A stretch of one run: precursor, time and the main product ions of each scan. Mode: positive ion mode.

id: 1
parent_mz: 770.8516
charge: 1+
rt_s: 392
| peak_mz | Rel. Int. |
| --- | --- |
| 80.9482 | 4 |
| 90.9772 | 55 |
| 118.9979 | 3 |
| 129.9876 | 9 |
| 158.9641 | 61 |
| 226.9516 | 100 |
| 303.3381 | 4 |
| 362.9240 | 12 |
| 560.0277 | 3 |
//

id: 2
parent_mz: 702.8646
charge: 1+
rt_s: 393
| peak_mz | Rel. Int. |
| --- | --- |
| 89.0600 | 4 |
| 90.9772 | 69 |
| 129.9877 | 7 |
| 158.9642 | 66 |
| 217.2460 | 10 |
| 217.2726 | 10 |
| 226.9269 | 4 |
| 226.9516 | 100 |
| 226.9733 | 2 |
| 280.8876 | 2 |
| 284.2159 | 2 |
| 290.8004 | 2 |
| 303.3086 | 3 |
| 303.3440 | 3 |
| 362.9249 | 6 |
//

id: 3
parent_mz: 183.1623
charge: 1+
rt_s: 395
| peak_mz | Rel. Int. |
| --- | --- |
| 50.0735 | 2 |
| 56.9428 | 2 |
| 57.0706 | 9 |
| 69.9790 | 2 |
| 70.0657 | 2 |
| 71.0608 | 2 |
| 72.9376 | 5 |
| 74.0971 | 100 |
| 90.9479 | 3 |
| 113.9640 | 16 |
| 127.1238 | 2 |
| 131.9745 | 7 |
| 153.8336 | 2 |
| 159.9688 | 4 |
//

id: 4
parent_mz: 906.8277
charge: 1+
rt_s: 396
| peak_mz | Rel. Int. |
| --- | --- |
| 90.9771 | 47 |
| 110.9577 | 6 |
| 129.9872 | 6 |
| 158.9644 | 55 |
| 161.0463 | 4 |
| 226.9513 | 100 |
| 229.7788 | 5 |
| 294.9373 | 7 |
| 362.9278 | 22 |
| 419.1131 | 5 |
| 430.9094 | 9 |
//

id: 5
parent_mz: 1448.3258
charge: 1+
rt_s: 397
| peak_mz | Rel. Int. |
| --- | --- |
| 226.9517 | 54 |
| 303.3389 | 100 |
| 1122.2347 | 63 |
//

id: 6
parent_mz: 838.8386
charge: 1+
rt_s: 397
| peak_mz | Rel. Int. |
| --- | --- |
| 77.0161 | 3 |
| 90.9773 | 44 |
| 129.9881 | 7 |
| 158.9645 | 49 |
| 177.7936 | 3 |
| 226.9314 | 2 |
| 226.9516 | 100 |
| 294.9384 | 6 |
| 303.3272 | 6 |
| 362.9264 | 19 |
| 430.9171 | 5 |
| 740.5585 | 3 |
//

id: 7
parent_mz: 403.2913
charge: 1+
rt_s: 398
| peak_mz | Rel. Int. |
| --- | --- |
| 57.0703 | 3 |
| 62.9823 | 4 |
| 74.0971 | 100 |
| 80.9485 | 20 |
| 82.9387 | 2 |
| 82.9452 | 11 |
| 90.9768 | 12 |
| 100.1026 | 2 |
| 129.9875 | 8 |
| 183.1618 | 8 |
| 185.1580 | 3 |
| 286.0946 | 3 |
| 303.3126 | 5 |
| 303.3484 | 5 |
//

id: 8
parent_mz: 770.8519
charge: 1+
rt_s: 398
| peak_mz | Rel. Int. |
| --- | --- |
| 57.0341 | 3 |
| 90.9772 | 63 |
| 129.9879 | 5 |
| 135.0188 | 2 |
| 158.9641 | 59 |
| 226.9515 | 100 |
| 265.9635 | 4 |
| 294.9403 | 4 |
| 295.0604 | 3 |
| 303.3289 | 7 |
| 356.8918 | 3 |
| 362.9267 | 9 |
| 571.7106 | 3 |
| 581.5460 | 3 |
| 664.6309 | 3 |
//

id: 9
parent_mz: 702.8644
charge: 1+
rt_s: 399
| peak_mz | Rel. Int. |
| --- | --- |
| 80.0062 | 2 |
| 89.0599 | 3 |
| 90.9772 | 78 |
| 129.9877 | 6 |
| 158.9642 | 63 |
| 217.2408 | 4 |
| 217.2663 | 17 |
| 226.9517 | 100 |
| 226.9730 | 2 |
| 245.2024 | 2 |
| 294.9394 | 2 |
| 303.3201 | 5 |
| 362.9255 | 4 |
| 518.4901 | 2 |
| 630.1097 | 2 |
//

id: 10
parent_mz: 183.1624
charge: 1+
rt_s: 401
| peak_mz | Rel. Int. |
| --- | --- |
| 57.0705 | 8 |
| 67.0236 | 2 |
| 69.9391 | 2 |
| 72.9378 | 6 |
| 74.0971 | 100 |
| 90.9481 | 2 |
| 95.9566 | 2 |
| 113.9639 | 16 |
| 127.1218 | 2 |
| 131.9745 | 9 |
| 159.9692 | 5 |
//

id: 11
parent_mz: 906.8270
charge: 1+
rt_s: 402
| peak_mz | Rel. Int. |
| --- | --- |
| 72.0134 | 4 |
| 77.9133 | 3 |
| 90.9772 | 35 |
| 129.9879 | 4 |
| 158.9640 | 44 |
| 226.9514 | 100 |
| 236.0605 | 3 |
| 265.9635 | 6 |
| 294.9385 | 7 |
| 303.3396 | 5 |
| 328.6738 | 4 |
| 362.9252 | 20 |
| 430.9120 | 5 |
| 458.3624 | 4 |
| 486.4378 | 4 |
| 854.6674 | 4 |
| 882.7205 | 4 |
//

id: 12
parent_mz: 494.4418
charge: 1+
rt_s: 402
| peak_mz | Rel. Int. |
| --- | --- |
| 57.0703 | 12 |
| 74.0971 | 100 |
| 131.9910 | 5 |
| 136.1593 | 5 |
| 237.8450 | 4 |
| 303.3400 | 14 |
//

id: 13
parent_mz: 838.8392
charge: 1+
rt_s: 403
| peak_mz | Rel. Int. |
| --- | --- |
| 74.0971 | 2 |
| 90.9772 | 47 |
| 129.9873 | 5 |
| 142.1550 | 2 |
| 158.9642 | 48 |
| 226.9514 | 100 |
| 265.9631 | 3 |
| 275.7189 | 2 |
| 294.9386 | 4 |
| 303.3469 | 4 |
| 362.9256 | 19 |
| 430.9142 | 5 |
| 437.8634 | 3 |
| 492.1545 | 3 |
| 601.5725 | 3 |
//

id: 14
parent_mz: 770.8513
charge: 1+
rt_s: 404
| peak_mz | Rel. Int. |
| --- | --- |
| 90.9772 | 62 |
| 125.0051 | 2 |
| 129.9878 | 5 |
| 140.1566 | 2 |
| 158.9642 | 60 |
| 226.9517 | 100 |
| 303.3133 | 3 |
| 303.3463 | 3 |
| 355.9214 | 2 |
| 362.9248 | 11 |
| 417.9991 | 2 |
//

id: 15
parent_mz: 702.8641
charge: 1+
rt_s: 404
| peak_mz | Rel. Int. |
| --- | --- |
| 56.9620 | 2 |
| 80.9487 | 2 |
| 89.0602 | 4 |
| 90.9772 | 70 |
| 91.1134 | 2 |
| 129.9878 | 4 |
| 133.0863 | 2 |
| 158.9641 | 60 |
| 217.2494 | 12 |
| 217.2747 | 3 |
| 226.9516 | 100 |
| 294.9374 | 2 |
| 299.1220 | 2 |
| 303.3309 | 3 |
| 320.7524 | 1 |
| 362.9248 | 6 |
| 452.7628 | 2 |
| 624.6584 | 2 |
//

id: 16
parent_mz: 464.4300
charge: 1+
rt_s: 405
| peak_mz | Rel. Int. |
| --- | --- |
| 50.2814 | 6 |
| 57.0705 | 13 |
| 67.8715 | 5 |
| 74.0970 | 100 |
| 102.4959 | 6 |
| 110.2775 | 4 |
| 224.6944 | 12 |
//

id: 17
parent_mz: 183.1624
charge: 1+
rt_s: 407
| peak_mz | Rel. Int. |
| --- | --- |
| 57.0706 | 9 |
| 72.9377 | 5 |
| 74.0971 | 100 |
| 90.9481 | 5 |
| 113.9640 | 22 |
| 118.9682 | 3 |
| 131.9745 | 13 |
| 159.9697 | 7 |
//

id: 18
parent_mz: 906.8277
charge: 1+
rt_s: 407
| peak_mz | Rel. Int. |
| --- | --- |
| 90.9771 | 43 |
| 129.9878 | 6 |
| 158.9642 | 46 |
| 197.9736 | 4 |
| 226.9516 | 100 |
| 265.9625 | 5 |
| 294.9381 | 7 |
| 362.9251 | 19 |
| 405.7507 | 3 |
| 424.0427 | 4 |
| 430.9117 | 9 |
//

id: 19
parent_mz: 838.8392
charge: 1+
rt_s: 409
| peak_mz | Rel. Int. |
| --- | --- |
| 73.0684 | 2 |
| 74.0968 | 3 |
| 90.9772 | 44 |
| 129.9877 | 4 |
| 158.9642 | 47 |
| 217.8826 | 7 |
| 217.9094 | 9 |
| 226.9514 | 100 |
| 226.9770 | 5 |
| 265.9642 | 3 |
| 294.9396 | 6 |
| 303.3159 | 5 |
| 362.9263 | 18 |
| 430.9125 | 5 |
| 816.4148 | 3 |
//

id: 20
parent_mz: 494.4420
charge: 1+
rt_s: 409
| peak_mz | Rel. Int. |
| --- | --- |
| 57.0707 | 13 |
| 74.0971 | 100 |
| 136.1339 | 6 |
| 201.9699 | 5 |
| 303.3298 | 10 |
//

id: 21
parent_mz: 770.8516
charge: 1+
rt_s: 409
| peak_mz | Rel. Int. |
| --- | --- |
| 79.9234 | 2 |
| 90.9771 | 69 |
| 129.9872 | 5 |
| 158.9641 | 62 |
| 226.9515 | 100 |
| 226.9740 | 2 |
| 265.9615 | 3 |
| 294.9402 | 3 |
| 303.3349 | 4 |
| 362.9258 | 12 |
| 402.1607 | 2 |
//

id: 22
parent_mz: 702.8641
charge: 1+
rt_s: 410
| peak_mz | Rel. Int. |
| --- | --- |
| 56.9971 | 1 |
| 64.9123 | 1 |
| 89.0603 | 3 |
| 90.9771 | 74 |
| 129.9882 | 4 |
| 158.9641 | 66 |
| 217.2484 | 8 |
| 217.2754 | 5 |
| 226.9514 | 100 |
| 303.3206 | 3 |
| 303.3552 | 2 |
| 362.9275 | 6 |
| 697.8074 | 2 |
//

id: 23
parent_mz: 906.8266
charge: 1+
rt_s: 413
| peak_mz | Rel. Int. |
| --- | --- |
| 90.9771 | 48 |
| 129.9877 | 5 |
| 149.8959 | 2 |
| 155.0927 | 3 |
| 158.9641 | 51 |
| 225.1562 | 3 |
| 226.9514 | 100 |
| 294.9377 | 6 |
| 303.3357 | 5 |
| 362.9260 | 26 |
| 430.9122 | 10 |
//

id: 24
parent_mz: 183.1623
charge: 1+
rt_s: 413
| peak_mz | Rel. Int. |
| --- | --- |
| 56.9427 | 3 |
| 57.0704 | 5 |
| 72.9377 | 5 |
| 74.0971 | 100 |
| 90.9483 | 3 |
| 91.0457 | 3 |
| 113.0727 | 3 |
| 113.9640 | 17 |
| 131.9739 | 11 |
| 159.9694 | 6 |
//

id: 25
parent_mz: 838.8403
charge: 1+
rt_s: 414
| peak_mz | Rel. Int. |
| --- | --- |
| 74.0974 | 2 |
| 90.9771 | 47 |
| 129.9880 | 3 |
| 158.9642 | 51 |
| 226.9516 | 100 |
| 226.9724 | 1 |
| 265.9623 | 2 |
| 294.9390 | 6 |
| 303.3267 | 4 |
| 362.9263 | 19 |
| 430.9110 | 4 |
| 519.0900 | 2 |
| 560.1111 | 2 |
//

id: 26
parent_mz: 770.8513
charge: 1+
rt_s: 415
| peak_mz | Rel. Int. |
| --- | --- |
| 80.9482 | 2 |
| 90.9771 | 58 |
| 98.9090 | 1 |
| 129.9874 | 2 |
| 158.9642 | 56 |
| 226.9516 | 100 |
| 265.9649 | 2 |
| 269.2393 | 2 |
| 294.9389 | 4 |
| 303.3269 | 3 |
| 309.0055 | 1 |
| 362.9261 | 11 |
| 447.4087 | 2 |
//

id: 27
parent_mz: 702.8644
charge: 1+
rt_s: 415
| peak_mz | Rel. Int. |
| --- | --- |
| 88.9517 | 1 |
| 89.0601 | 1 |
| 90.9772 | 67 |
| 90.9991 | 1 |
| 129.9876 | 2 |
| 156.1158 | 1 |
| 158.9641 | 58 |
| 217.2583 | 10 |
| 226.9516 | 100 |
| 226.9737 | 2 |
| 294.9396 | 2 |
| 303.3275 | 3 |
| 362.9257 | 4 |
| 365.8647 | 1 |
| 551.8621 | 1 |
| 565.1664 | 1 |
//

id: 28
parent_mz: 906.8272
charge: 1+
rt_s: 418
| peak_mz | Rel. Int. |
| --- | --- |
| 88.0494 | 2 |
| 90.9772 | 43 |
| 119.9644 | 2 |
| 129.9886 | 6 |
| 133.9037 | 2 |
| 158.9641 | 49 |
| 226.9514 | 100 |
| 294.9405 | 9 |
| 303.3177 | 6 |
| 303.3526 | 2 |
| 362.9262 | 22 |
| 430.9154 | 7 |
| 531.8704 | 2 |
| 795.1544 | 2 |
//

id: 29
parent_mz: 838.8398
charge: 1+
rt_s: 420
| peak_mz | Rel. Int. |
| --- | --- |
| 70.8913 | 1 |
| 74.0969 | 2 |
| 90.9772 | 50 |
| 129.9871 | 2 |
| 158.9642 | 47 |
| 226.9516 | 100 |
| 226.9743 | 2 |
| 265.9624 | 2 |
| 289.3154 | 2 |
| 294.9376 | 5 |
| 303.3250 | 4 |
| 362.9264 | 22 |
| 430.9121 | 7 |
| 570.2497 | 2 |
| 601.4229 | 2 |
| 714.7100 | 2 |
//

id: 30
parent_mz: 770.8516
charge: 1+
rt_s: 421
| peak_mz | Rel. Int. |
| --- | --- |
| 54.9059 | 1 |
| 90.9772 | 69 |
| 129.9879 | 4 |
| 158.9641 | 61 |
| 226.9515 | 100 |
| 284.2570 | 2 |
| 294.9391 | 5 |
| 303.3348 | 3 |
| 351.0508 | 1 |
| 362.9254 | 10 |
| 430.9142 | 1 |
//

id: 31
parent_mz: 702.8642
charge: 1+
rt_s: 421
| peak_mz | Rel. Int. |
| --- | --- |
| 73.9807 | 1 |
| 89.0603 | 2 |
| 90.9772 | 66 |
| 129.9879 | 3 |
| 133.0856 | 1 |
| 158.9642 | 60 |
| 217.2553 | 10 |
| 226.9516 | 100 |
| 294.9370 | 3 |
| 303.3146 | 2 |
| 303.3478 | 2 |
| 336.8104 | 1 |
| 362.9263 | 5 |
| 686.9045 | 1 |
//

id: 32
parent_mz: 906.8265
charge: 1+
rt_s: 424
| peak_mz | Rel. Int. |
| --- | --- |
| 90.9772 | 41 |
| 100.0852 | 2 |
| 129.9872 | 3 |
| 158.9641 | 45 |
| 203.2338 | 2 |
| 226.9516 | 100 |
| 294.9385 | 5 |
| 303.3386 | 5 |
| 344.2441 | 2 |
| 348.2516 | 2 |
| 362.9265 | 20 |
| 430.9110 | 7 |
| 499.4745 | 2 |
| 829.7065 | 2 |
//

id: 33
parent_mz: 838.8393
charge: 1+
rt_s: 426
| peak_mz | Rel. Int. |
| --- | --- |
| 90.9772 | 49 |
| 129.9877 | 3 |
| 149.9390 | 2 |
| 158.9641 | 50 |
| 226.9515 | 100 |
| 226.9723 | 2 |
| 278.7620 | 1 |
| 294.9388 | 5 |
| 303.3064 | 2 |
| 303.3412 | 5 |
| 362.9262 | 18 |
| 430.9119 | 4 |
//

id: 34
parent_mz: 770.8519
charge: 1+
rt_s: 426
| peak_mz | Rel. Int. |
| --- | --- |
| 66.9053 | 1 |
| 90.9772 | 65 |
| 91.9794 | 1 |
| 129.9873 | 3 |
| 147.8672 | 1 |
| 158.9642 | 64 |
| 226.9515 | 100 |
| 226.9729 | 1 |
| 294.9375 | 5 |
| 303.3098 | 2 |
| 303.3434 | 2 |
| 310.0798 | 1 |
| 362.9261 | 9 |
| 483.2297 | 1 |
| 721.9037 | 1 |
//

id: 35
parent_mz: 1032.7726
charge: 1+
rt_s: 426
| peak_mz | Rel. Int. |
| --- | --- |
| 72.8997 | 5 |
| 80.9482 | 24 |
| 90.9773 | 42 |
| 158.9640 | 49 |
| 216.9227 | 72 |
| 217.8772 | 14 |
| 217.9024 | 25 |
| 226.9515 | 100 |
| 303.3194 | 9 |
| 344.4084 | 6 |
| 346.3013 | 7 |
| 352.8973 | 32 |
| 358.9253 | 7 |
| 362.9263 | 13 |
| 416.4444 | 6 |
| 420.8867 | 35 |
| 430.9129 | 17 |
//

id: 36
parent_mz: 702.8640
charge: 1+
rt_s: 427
| peak_mz | Rel. Int. |
| --- | --- |
| 89.0599 | 2 |
| 90.9772 | 70 |
| 129.9876 | 2 |
| 133.0856 | 1 |
| 158.9642 | 66 |
| 219.2581 | 2 |
| 226.9515 | 100 |
| 278.2158 | 1 |
| 294.9397 | 4 |
| 316.1299 | 1 |
| 362.9255 | 4 |
| 372.9717 | 1 |
| 592.3034 | 1 |
//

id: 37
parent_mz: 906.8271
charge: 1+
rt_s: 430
| peak_mz | Rel. Int. |
| --- | --- |
| 90.9771 | 46 |
| 121.0574 | 2 |
| 129.9873 | 2 |
| 158.9641 | 48 |
| 226.9515 | 100 |
| 226.9734 | 2 |
| 265.9621 | 2 |
| 294.9380 | 5 |
| 303.3109 | 3 |
| 303.3481 | 4 |
| 351.1843 | 2 |
| 362.9267 | 23 |
| 430.9132 | 9 |
| 837.9379 | 2 |
//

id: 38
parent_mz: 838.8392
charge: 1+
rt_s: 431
| peak_mz | Rel. Int. |
| --- | --- |
| 90.9772 | 48 |
| 129.9871 | 2 |
| 158.9641 | 52 |
| 226.9515 | 100 |
| 226.9732 | 2 |
| 294.9411 | 6 |
| 324.0124 | 1 |
| 362.9257 | 17 |
| 413.6922 | 1 |
| 430.9127 | 4 |
| 433.2297 | 1 |
| 460.4056 | 1 |
//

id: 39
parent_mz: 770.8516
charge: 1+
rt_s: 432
| peak_mz | Rel. Int. |
| --- | --- |
| 85.1177 | 1 |
| 90.9772 | 61 |
| 129.9874 | 2 |
| 158.1665 | 1 |
| 158.9642 | 56 |
| 226.9516 | 100 |
| 265.9625 | 2 |
| 294.9389 | 2 |
| 303.3423 | 2 |
| 362.9254 | 9 |
| 758.7858 | 1 |
//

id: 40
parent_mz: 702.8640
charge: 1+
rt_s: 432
| peak_mz | Rel. Int. |
| --- | --- |
| 90.9772 | 66 |
| 129.9877 | 2 |
| 158.9642 | 61 |
| 219.2576 | 3 |
| 226.9515 | 100 |
| 226.9728 | 1 |
| 294.9390 | 3 |
| 303.3347 | 1 |
| 362.9271 | 5 |
//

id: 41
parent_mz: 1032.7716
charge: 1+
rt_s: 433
| peak_mz | Rel. Int. |
| --- | --- |
| 80.9480 | 15 |
| 90.9772 | 44 |
| 141.0441 | 6 |
| 158.9642 | 44 |
| 216.9231 | 65 |
| 226.9513 | 100 |
| 352.8971 | 29 |
| 362.9244 | 18 |
| 420.8831 | 20 |
| 430.9141 | 7 |
| 450.3038 | 7 |
| 488.8712 | 7 |
//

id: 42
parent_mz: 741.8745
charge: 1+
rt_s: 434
| peak_mz | Rel. Int. |
| --- | --- |
| 59.0497 | 7 |
| 62.9823 | 17 |
| 90.9772 | 76 |
| 129.9878 | 100 |
| 158.9641 | 53 |
| 167.0375 | 6 |
| 197.9753 | 19 |
| 226.9515 | 75 |
| 265.9622 | 96 |
| 295.2303 | 6 |
| 303.3186 | 18 |
| 315.2642 | 7 |
| 636.6296 | 6 |
//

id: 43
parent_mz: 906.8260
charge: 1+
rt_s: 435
| peak_mz | Rel. Int. |
| --- | --- |
| 90.9772 | 47 |
| 129.9877 | 4 |
| 158.9642 | 50 |
| 185.2018 | 2 |
| 226.9516 | 100 |
| 265.9643 | 3 |
| 294.9386 | 7 |
| 303.3417 | 3 |
| 362.9267 | 23 |
| 430.9138 | 8 |
| 484.9653 | 2 |
| 702.2266 | 2 |
| 720.7774 | 2 |
| 720.9415 | 2 |
| 860.1633 | 2 |
//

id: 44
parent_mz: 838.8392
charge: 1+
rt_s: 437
| peak_mz | Rel. Int. |
| --- | --- |
| 69.9815 | 1 |
| 90.9771 | 45 |
| 129.9879 | 2 |
| 152.9446 | 1 |
| 158.9641 | 49 |
| 226.9515 | 100 |
| 257.1499 | 1 |
| 294.9395 | 4 |
| 303.3204 | 2 |
| 304.9692 | 2 |
| 315.1362 | 1 |
| 338.0267 | 1 |
| 362.9266 | 19 |
| 430.9143 | 6 |
| 498.8980 | 1 |
| 837.0645 | 1 |
//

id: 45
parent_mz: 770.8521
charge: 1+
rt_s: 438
| peak_mz | Rel. Int. |
| --- | --- |
| 90.9772 | 58 |
| 129.9877 | 2 |
| 158.9642 | 56 |
| 226.9516 | 100 |
| 294.9390 | 4 |
| 303.3255 | 2 |
| 362.9268 | 10 |
| 430.9102 | 1 |
| 486.4714 | 1 |
| 625.7308 | 1 |
//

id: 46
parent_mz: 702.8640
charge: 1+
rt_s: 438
| peak_mz | Rel. Int. |
| --- | --- |
| 89.0602 | 1 |
| 90.9772 | 67 |
| 129.9878 | 2 |
| 158.9642 | 62 |
| 219.2618 | 4 |
| 226.9515 | 100 |
| 294.9411 | 2 |
| 362.9272 | 5 |
//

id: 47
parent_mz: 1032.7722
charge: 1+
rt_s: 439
| peak_mz | Rel. Int. |
| --- | --- |
| 80.9482 | 19 |
| 90.9772 | 44 |
| 158.9640 | 46 |
| 216.9230 | 54 |
| 226.9513 | 100 |
| 303.3444 | 12 |
| 331.2988 | 5 |
| 332.7857 | 5 |
| 352.8973 | 26 |
| 362.9254 | 16 |
| 388.9178 | 5 |
| 420.8827 | 22 |
| 428.5022 | 6 |
| 430.9124 | 7 |
| 488.8730 | 8 |
//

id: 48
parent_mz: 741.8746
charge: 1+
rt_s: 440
| peak_mz | Rel. Int. |
| --- | --- |
| 59.0496 | 6 |
| 62.9823 | 10 |
| 90.9772 | 58 |
| 129.9877 | 100 |
| 158.9640 | 46 |
| 197.9749 | 18 |
| 226.9511 | 66 |
| 265.9623 | 87 |
| 303.3304 | 14 |
| 328.3462 | 5 |
| 352.0184 | 5 |
| 414.2882 | 5 |
//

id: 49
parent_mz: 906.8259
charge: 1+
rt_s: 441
| peak_mz | Rel. Int. |
| --- | --- |
| 64.0012 | 1 |
| 90.9772 | 41 |
| 129.9870 | 2 |
| 141.8863 | 1 |
| 158.9641 | 47 |
| 226.9515 | 100 |
| 226.9725 | 2 |
| 265.9644 | 2 |
| 289.1918 | 1 |
| 294.9406 | 4 |
| 303.3476 | 3 |
| 362.9278 | 17 |
| 399.3599 | 2 |
| 430.9128 | 7 |
| 874.8191 | 1 |
//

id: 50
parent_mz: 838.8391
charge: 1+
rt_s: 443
| peak_mz | Rel. Int. |
| --- | --- |
| 70.9535 | 1 |
| 74.0971 | 1 |
| 90.9772 | 43 |
| 129.9872 | 3 |
| 158.9642 | 47 |
| 224.1473 | 2 |
| 226.9515 | 100 |
| 294.9387 | 4 |
| 362.9266 | 20 |
| 404.7921 | 1 |
| 430.9163 | 6 |
| 537.1209 | 1 |
| 565.7432 | 1 |
//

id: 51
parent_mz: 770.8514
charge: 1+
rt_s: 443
| peak_mz | Rel. Int. |
| --- | --- |
| 90.9771 | 56 |
| 129.9868 | 2 |
| 158.9642 | 55 |
| 226.9515 | 100 |
| 226.9724 | 1 |
| 284.0230 | 1 |
| 294.9398 | 3 |
| 303.3076 | 1 |
| 303.3424 | 3 |
| 362.9250 | 8 |
| 430.9160 | 1 |
| 480.7486 | 1 |
| 556.7225 | 1 |
//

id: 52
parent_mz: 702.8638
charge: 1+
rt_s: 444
| peak_mz | Rel. Int. |
| --- | --- |
| 90.9771 | 73 |
| 129.9878 | 1 |
| 158.9642 | 61 |
| 217.2307 | 2 |
| 217.2555 | 6 |
| 226.9514 | 100 |
| 294.9392 | 2 |
| 303.3218 | 1 |
| 362.9249 | 5 |
//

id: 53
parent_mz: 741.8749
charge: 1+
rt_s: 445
| peak_mz | Rel. Int. |
| --- | --- |
| 62.9824 | 12 |
| 90.9771 | 58 |
| 121.9030 | 5 |
| 129.9875 | 100 |
| 146.8856 | 6 |
| 158.9643 | 49 |
| 197.9741 | 16 |
| 226.9511 | 63 |
| 244.7891 | 6 |
| 265.9316 | 8 |
| 265.9617 | 85 |
| 303.3166 | 6 |
//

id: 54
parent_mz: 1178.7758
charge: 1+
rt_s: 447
| peak_mz | Rel. Int. |
| --- | --- |
| 90.9772 | 20 |
| 158.9642 | 38 |
| 216.9237 | 2 |
| 218.1471 | 10 |
| 226.9516 | 100 |
| 265.9610 | 4 |
| 294.9382 | 7 |
| 303.3180 | 3 |
| 347.7600 | 3 |
| 362.9261 | 29 |
| 430.9146 | 28 |
| 473.4964 | 3 |
| 498.8983 | 7 |
| 542.8016 | 3 |
| 566.8896 | 3 |
| 634.8719 | 3 |
| 728.5150 | 2 |
| 806.5896 | 2 |
//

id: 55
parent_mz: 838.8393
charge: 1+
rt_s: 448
| peak_mz | Rel. Int. |
| --- | --- |
| 90.9772 | 48 |
| 158.9641 | 50 |
| 226.9515 | 100 |
| 226.9731 | 2 |
| 294.9385 | 6 |
| 303.3157 | 4 |
| 319.0910 | 1 |
| 362.9272 | 20 |
| 430.9110 | 5 |
| 436.2653 | 1 |
| 445.4445 | 1 |
| 461.3981 | 1 |
| 503.9430 | 1 |
| 576.7543 | 1 |
//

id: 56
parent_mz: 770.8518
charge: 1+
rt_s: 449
| peak_mz | Rel. Int. |
| --- | --- |
| 90.9772 | 60 |
| 129.9879 | 1 |
| 158.9642 | 55 |
| 226.9516 | 100 |
| 294.9392 | 4 |
| 303.3130 | 2 |
| 362.9259 | 10 |
| 430.9165 | 2 |
| 620.6512 | 1 |
//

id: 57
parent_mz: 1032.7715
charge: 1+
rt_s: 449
| peak_mz | Rel. Int. |
| --- | --- |
| 80.9480 | 17 |
| 90.9772 | 47 |
| 93.8898 | 5 |
| 118.0316 | 6 |
| 158.9645 | 51 |
| 216.9233 | 62 |
| 226.9513 | 100 |
| 285.3059 | 5 |
| 352.8965 | 27 |
| 362.9272 | 15 |
| 420.8867 | 30 |
| 522.2059 | 6 |
//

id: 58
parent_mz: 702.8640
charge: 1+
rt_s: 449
| peak_mz | Rel. Int. |
| --- | --- |
| 89.0600 | 2 |
| 90.9772 | 71 |
| 129.9879 | 2 |
| 158.9642 | 63 |
| 217.2478 | 7 |
| 226.9515 | 100 |
| 294.9398 | 3 |
| 303.3280 | 2 |
| 362.9266 | 5 |
//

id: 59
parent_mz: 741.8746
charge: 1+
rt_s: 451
| peak_mz | Rel. Int. |
| --- | --- |
| 59.0499 | 8 |
| 62.9823 | 11 |
| 74.0428 | 5 |
| 90.9772 | 66 |
| 129.9878 | 100 |
| 158.9640 | 48 |
| 197.9748 | 16 |
| 219.2567 | 20 |
| 226.9513 | 70 |
| 265.9626 | 97 |
| 303.3312 | 7 |
//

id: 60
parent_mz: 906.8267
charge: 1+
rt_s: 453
| peak_mz | Rel. Int. |
| --- | --- |
| 90.9771 | 46 |
| 158.9641 | 54 |
| 220.0253 | 2 |
| 226.9514 | 100 |
| 294.9389 | 5 |
| 362.9262 | 19 |
| 430.9136 | 9 |
//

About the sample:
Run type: blank
Study: ChemProp2-Xenobiotic Metabolism
